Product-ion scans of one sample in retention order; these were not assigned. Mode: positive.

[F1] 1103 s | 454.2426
113.071:31 114.054:43 120.082:34 132.102:100 199.180:28 202.082:40 213.159:21 226.153:13 227.176:46 229.116:18 230.077:96 231.169:41 233.112:15 249.125:20 261.159:17 272.160:27 277.120:25 281.120:15 315.163:19 343.162:85 344.161:18 417.175:17

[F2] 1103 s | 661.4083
120.081:41 157.096:10 167.081:13 185.092:29 201.124:23 215.137:11 219.148:24 221.090:9 229.153:12 231.169:25 247.146:26 280.166:40 281.168:9 298.175:34 299.176:12 314.205:12 318.204:10 328.192:12 397.242:11 413.221:11 415.255:100 416.257:31

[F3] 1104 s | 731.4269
116.068:12 120.081:19 129.103:16 155.086:12 215.137:35 229.154:17 242.149:16 263.138:23 298.175:14 299.169:16 362.205:50 370.211:32 387.170:17 389.219:16 415.254:100 416.258:25 472.256:21 489.280:26 500.265:15 517.278:57 518.279:17 562.321:19

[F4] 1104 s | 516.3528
102.055:18 120.080:48 127.087:17 132.101:22 136.073:16 143.118:100 144.119:15 171.113:79 173.128:26 187.143:52 197.127:23 201.122:18 215.138:84 229.157:29 230.159:21 233.149:67 234.151:29 242.152:15 284.200:38 285.206:16 328.222:16 367.236:21

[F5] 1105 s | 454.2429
113.072:17 114.055:18 115.062:15 115.086:13 120.080:31 132.102:98 166.084:17 187.108:13 199.180:44 202.085:16 213.159:12 227.176:100 229.154:18 230.077:63 231.081:11 231.169:57 272.159:27 277.117:33 315.170:21 343.162:52 344.166:15 417.175:12

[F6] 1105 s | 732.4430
116.069:19 120.079:17 171.110:17 185.091:18 215.139:56 229.152:23 242.149:24 263.143:24 280.168:26 298.176:25 299.175:27 362.207:40 370.208:26 371.206:18 389.215:19 415.253:100 416.258:28 472.254:22 489.279:34 490.280:17 517.277:60 518.282:27

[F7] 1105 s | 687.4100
120.082:18 173.094:20 173.128:12 199.179:13 201.088:63 201.119:13 215.139:29 229.155:15 230.076:18 243.134:80 261.146:15 277.118:18 314.171:100 315.171:27 343.159:15 356.216:20 374.229:15 427.253:30 428.248:25 443.216:19 444.217:13 556.296:19

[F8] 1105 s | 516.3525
120.080:53 129.100:27 132.101:24 136.077:29 143.118:92 152.110:20 155.081:22 169.134:20 171.112:100 172.119:23 173.128:33 187.143:49 197.126:23 201.121:18 215.139:92 229.152:38 233.148:67 243.132:36 255.153:19 284.197:43 328.223:58 385.243:20

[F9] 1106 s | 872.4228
132.102:10 187.109:9 229.153:12 231.168:45 263.133:10 318.201:11 353.178:12 371.192:24 398.199:8 415.255:100 416.251:33 417.265:17 426.198:17 482.226:8 502.286:60 503.289:12 528.241:9 539.251:9 555.238:21 769.334:31 770.336:13 855.466:10

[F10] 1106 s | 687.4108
120.082:17 173.092:17 199.182:14 201.087:84 215.139:23 227.174:12 229.152:14 230.077:13 243.134:69 244.139:11 261.145:15 286.178:11 314.171:100 315.170:21 343.163:25 356.216:21 374.230:26 399.259:22 427.255:35 428.259:12 443.214:26 556.298:15

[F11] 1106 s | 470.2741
101.071:28 102.054:11 118.087:21 120.080:29 128.108:11 129.067:10 132.103:11 146.061:11 166.083:12 174.128:13 183.113:49 185.098:11 197.129:100 198.132:13 201.123:26 215.138:35 224.146:11 225.124:47 228.135:47 229.121:49 242.152:11 353.178:17

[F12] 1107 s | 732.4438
120.082:17 171.113:13 215.138:14 216.141:11 231.168:12 276.134:17 280.168:14 298.176:23 318.182:26 332.158:12 362.208:22 370.207:14 387.172:11 389.218:13 415.253:100 416.257:27 489.286:11 517.277:30 562.325:14 563.321:12 597.338:20 615.342:14

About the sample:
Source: Homo sapiens
Acquired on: maXis
Method: maXis instrument, HPLC
Clinical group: cystic fibrosis
Material: sputum
Dataset: CF sputum HPLC CF v non-CF maxis
Accession: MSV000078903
